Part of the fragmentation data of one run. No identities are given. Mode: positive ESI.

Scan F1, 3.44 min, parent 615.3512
70.0654: 12,
86.0981: 16,
187.1451: 11,
199.1079: 34,
227.1027: 100,
340.1880: 46,
341.1866: 15,
457.2699: 26,
458.2681: 13,
498.2552: 22

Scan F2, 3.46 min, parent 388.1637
148.0514: 77,
148.0878: 19,
149.0547: 8,
176.0827: 100,
177.0858: 6

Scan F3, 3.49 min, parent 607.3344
159.0925: 23,
255.1502: 16,
272.1756: 100,
273.1781: 12,
300.1725: 45,
428.2254: 16,
448.7343: 14,
457.7386: 17,
598.8026: 18,
599.3016: 15

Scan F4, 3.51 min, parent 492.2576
74.0608: 8,
159.1133: 87,
160.1158: 9,
187.1079: 34,
188.0715: 100,
205.0983: 74,
245.0912: 12,
260.1393: 10,
306.1451: 39,
307.1526: 10

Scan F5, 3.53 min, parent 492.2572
72.0817: 12,
114.0924: 10,
146.0604: 9,
159.1131: 100,
160.1158: 11,
187.1084: 25,
188.0703: 81,
189.0737: 9,
205.0984: 55,
306.1443: 32

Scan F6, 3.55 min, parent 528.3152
70.0645: 13,
86.0976: 36,
164.1048: 7,
169.1351: 7,
187.1088: 100,
188.1109: 14,
201.1240: 33,
229.1214: 15,
300.1956: 7,
359.1627: 6

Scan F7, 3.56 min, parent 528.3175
70.0664: 26,
86.0975: 50,
102.0562: 7,
120.0821: 7,
166.0838: 7,
185.0258: 7,
187.1092: 100,
188.1087: 8,
201.1248: 60,
229.1184: 19

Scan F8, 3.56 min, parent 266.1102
91.0545: 7,
101.0236: 17,
103.0535: 10,
105.0709: 11,
107.0491: 7,
118.0638: 6,
120.0820: 100,
156.8947: 6

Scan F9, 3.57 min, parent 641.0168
245.1173: 36,
478.7047: 37,
526.9996: 42,
602.0240: 100,
639.3134: 44

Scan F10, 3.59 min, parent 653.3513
245.0883: 100,
253.1393: 82,
255.0394: 81,
317.1630: 81,
455.1529: 78,
488.8274: 85,
622.0347: 81,
634.2518: 79

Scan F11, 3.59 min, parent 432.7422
72.0821: 9,
112.0857: 5,
120.0826: 11,
142.0882: 6,
169.0970: 13,
187.1076: 100,
188.1131: 7,
215.1020: 7,
241.1283: 6,
418.2436: 5

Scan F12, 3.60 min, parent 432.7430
70.0667: 10,
72.0810: 11,
88.0406: 9,
120.0815: 13,
129.1060: 8,
142.0874: 27,
187.1081: 100,
216.0999: 12,
241.1279: 9,
279.1729: 8

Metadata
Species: Homo sapiens
MS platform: maXis
Preparation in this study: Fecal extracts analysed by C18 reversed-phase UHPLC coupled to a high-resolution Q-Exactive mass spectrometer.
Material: feces
Clinical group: Crohn's disease
Data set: IBD Severity Part 2 Human Samples
Accession: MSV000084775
